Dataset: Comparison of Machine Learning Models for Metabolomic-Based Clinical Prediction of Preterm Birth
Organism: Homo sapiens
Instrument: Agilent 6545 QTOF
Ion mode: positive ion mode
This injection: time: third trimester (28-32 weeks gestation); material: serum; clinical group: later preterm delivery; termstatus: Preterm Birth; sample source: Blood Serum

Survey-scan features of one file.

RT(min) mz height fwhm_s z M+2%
7.44 521.262 6.0e3 3 1 -
7.44 131.002 5.8e3 5 - -
7.44 127.112 3.2e3 5 - -
7.44 538.252 3.0e3 3 1 -
7.44 490.220 2.7e3 2 1 -
7.44 219.159 2.3e3 4 - -
7.44 251.125 1.6e3 4 - -
7.44 263.122 1.6e3 5 - -
7.44 309.128 1.5e3 4 - -
7.44 320.101 5.3e3 5 1 -
7.44 459.291 1.7e3 4 - -
7.44 318.075 1.7e3 4 - -
7.51 263.161 2.1e3 4 - -
7.52 283.151 8.2e3 4 1 -
7.56 207.135 1.8e3 5 - -
7.60 214.120 1.0e4 3 1 -
7.60 192.138 8.9e3 4 1 -
7.64 505.333 2.0e3 7 1 -
7.69 355.208 6.9e3 3 1 -
7.71 228.195 2.5e3 9 1 -
7.72 250.178 3.2e4 8 1 -
7.74 311.182 8.0e3 3 1 -
7.82 349.197 1.6e3 3 1 -
7.84 158.154 1.1e4 4 1 -
7.95 241.029 6.4e3 4 1 -
7.95 149.515 5.8e3 4 - -
7.95 170.028 4.3e3 4 2 -
7.97 224.074 4.2e3 3 1 -
7.98 407.203 2.3e4 3 1 2
8.01 271.188 3.9e3 5 1 -
8.03 84.959 1.9e3 136 - -
8.04 125.986 3.6e3 136 - -
8.07 297.166 3.0e3 4 1 -
8.11 407.203 7.1e3 3 1 -
8.15 128.951 1.7e3 173 - -
8.21 302.305 2.0e3 4 1 -
8.22 263.161 2.4e3 5 - -
8.22 563.375 1.8e3 7 - -
8.22 240.121 1.7e3 4 - -
8.25 220.134 6.4e4 3 1 1
8.25 174.128 1.5e4 3 1 -
8.26 409.161 1.8e4 3 1 3
8.30 325.198 6.9e3 3 1 -
8.33 172.169 6.2e3 3 1 -
8.38 369.226 2.8e3 3 1 -
8.38 351.215 2.1e3 4 1 -
8.38 391.209 9.4e4 3 1 1
8.38 263.161 2.2e3 4 1 -
8.39 204.091 3.3e3 3 2 -
8.40 277.179 2.1e3 5 1 -
8.41 177.055 3.4e3 3 1 -
8.42 245.079 8.6e4 3 1 1
8.42 149.024 9.0e3 3 1 -
8.42 223.096 2.2e3 4 1 -
8.42 151.538 2.2e3 4 2 -
8.42 299.182 2.0e3 3 1 -
8.49 158.962 4.5e3 137 - -
8.53 209.154 1.5e3 3 - -
8.54 176.143 2.1e3 4 - -
8.55 222.149 4.3e4 3 1 1
8.59 142.976 1.6e3 160 - -
8.59 437.192 4.8e3 3 1 -
8.62 308.125 3.4e3 3 1 -
8.62 286.143 2.0e3 3 1 -
8.62 333.166 1.5e3 4 1 -
8.68 277.177 4.0e3 5 1 -
8.69 311.183 1.1e5 3 1 1
8.69 289.200 2.6e3 4 1 -
8.71 383.240 4.1e4 3 1 2
8.80 398.240 1.5e3 4 1 -
8.80 391.208 4.1e4 4 1 2
8.84 437.192 4.4e3 4 - -
8.85 409.174 3.2e4 3 1 1
8.85 412.320 2.8e3 5 1 -
8.85 387.192 2.3e3 3 1 -
8.86 194.118 7.1e3 4 1 -
8.89 101.950 2.0e3 137 - -
8.99 432.237 2.8e3 4 1 -
9.00 437.193 2.0e5 4 1 2
9.00 415.210 4.8e3 4 1 -
9.00 460.268 1.5e3 4 1 -
9.00 453.166 3.6e3 4 1 8
9.02 468.307 1.6e3 4 1 -
9.07 270.149 6.1e3 3 1 -
9.11 236.164 3.2e4 6 1 -
9.17 335.161 4.4e3 3 1 -
9.20 475.323 1.5e3 9 1 -
9.21 517.171 5.4e3 3 1 -
9.21 467.260 2.8e3 4 1 -
9.21 365.171 1.7e3 4 1 -
9.28 249.183 3.9e4 4 1 1
9.30 335.182 1.5e4 3 1 -
9.35 494.323 2.5e3 5 1 -
9.37 335.161 4.3e3 4 1 -
9.38 253.140 8.0e3 4 1 -
9.38 437.192 5.1e3 5 1 -
9.43 161.096 1.8e3 3 - -
9.44 276.196 5.2e4 3 1 1
9.44 219.115 4.3e3 4 2 -
9.44 198.602 3.0e3 4 2 -
9.48 337.104 2.0e3 3 1 -
9.52 346.132 1.8e3 4 1 62
9.52 368.114 1.6e3 4 1 61
9.53 341.207 1.5e3 4 - -
9.53 483.302 1.6e3 12 2 -
9.54 520.338 6.8e3 4 1 -
9.54 279.646 2.2e3 5 2 -
9.54 542.320 2.0e3 4 1 -
9.57 621.416 1.6e3 10 - -
9.61 461.289 1.8e3 12 - -
9.64 478.291 2.5e3 4 - -
9.66 577.390 1.5e3 9 - -
9.68 439.276 2.0e3 12 - -
9.72 255.192 3.5e3 5 1 -
9.72 520.339 9.2e4 4 1 2
9.72 140.068 1.8e3 5 - -
9.73 542.321 4.2e4 3 1 -
9.73 279.647 1.4e4 5 2 -
9.73 104.107 2.1e3 5 - -
9.73 417.263 1.8e3 13 - -
9.73 288.633 1.6e3 5 2 -
9.74 544.338 1.1e4 4 1 3
9.75 566.320 4.1e3 4 1 -
9.75 291.646 2.4e3 5 2 -
9.78 241.177 9.0e3 3 1 -
9.85 534.336 1.5e3 12 - -
9.89 512.323 1.9e3 13 - -
9.91 496.338 6.2e3 5 1 -
9.91 518.320 1.7e3 5 1 -
9.91 267.647 1.8e3 4 - -
9.96 310.156 1.0e4 3 1 25
9.96 331.187 4.8e3 5 1 -
9.97 291.195 9.2e4 4 1 1
9.97 276.159 3.3e4 3 1 1
9.97 206.101 2.4e3 4 2 -
9.97 194.593 2.1e3 4 2 -
9.97 393.157 2.0e3 4 1 -
9.97 161.096 2.0e3 4 1 -
9.97 215.106 2.0e3 4 2 -
9.98 347.182 2.1e4 3 1 2
9.98 325.200 2.9e3 3 1 -
9.98 328.179 1.6e3 3 2 -
9.98 185.588 3.8e3 4 2 -
10.02 490.310 2.2e3 13 - -
10.03 454.291 4.4e3 4 1 -
10.06 679.459 1.5e3 9 - -
10.08 468.297 2.1e3 12 2 -
10.13 496.339 8.4e4 5 1 2
10.13 267.647 1.3e4 6 2 -
10.13 104.107 1.7e3 5 - -
10.13 140.068 1.6e3 5 - -
10.14 518.321 3.3e4 4 1 2
10.15 289.153 5.2e3 3 1 -
10.15 546.354 3.4e3 5 1 -
10.20 446.284 2.0e3 11 2 -
10.27 563.357 1.6e3 12 - -
10.31 424.271 1.8e3 12 - -
10.31 541.344 1.7e3 13 2 -
10.36 235.169 7.8e3 3 1 -
10.36 178.088 1.8e3 4 - -
10.37 309.205 5.3e3 3 1 -
10.37 331.187 3.0e3 3 1 -
10.37 194.593 2.4e3 4 2 -
10.41 553.333 4.5e3 3 1 -
10.43 269.208 2.8e4 4 1 -
10.44 313.234 8.5e3 4 1 -
10.46 522.355 1.6e4 5 1 3
10.46 544.336 4.2e3 5 1 -
10.46 280.654 3.7e3 6 2 -
10.46 357.260 2.4e3 4 1 -
10.46 519.331 2.0e3 13 1 -
10.49 481.276 8.1e3 3 1 4
10.54 497.318 2.1e3 12 2 -
10.62 365.135 6.9e3 7 1 -
10.62 91.505 3.6e3 231 - -
10.62 475.305 1.8e3 13 2 -
10.65 199.094 1.7e3 4 2 -
10.66 277.179 3.9e3 3 1 -
10.66 178.580 2.4e3 4 2 -
10.77 453.292 1.5e3 13 2 -
10.81 281.172 3.0e3 4 1 -
10.85 409.197 2.6e3 4 - -
10.88 379.187 1.1e4 3 1 3
10.90 291.229 4.9e3 4 1 -
10.94 301.141 2.3e4 4 1 2
10.96 409.197 3.1e3 5 1 -
10.99 526.339 1.5e3 12 - -
11.01 331.187 3.8e3 3 1 -
11.03 379.187 1.0e4 5 1 -
11.06 349.177 1.5e4 4 1 2
11.12 283.224 2.7e3 4 - -
11.13 69.994 3.1e3 219 - -
11.21 361.176 2.2e3 6 1 -
11.27 90.507 7.7e3 243 - -
11.28 349.177 2.0e3 4 1 -
11.35 361.176 2.4e3 4 1 -
11.62 512.502 2.1e3 6 1 -
11.76 297.239 1.5e3 4 1 -
11.78 309.203 1.9e3 4 1 -
11.83 144.982 8.3e3 122 - -
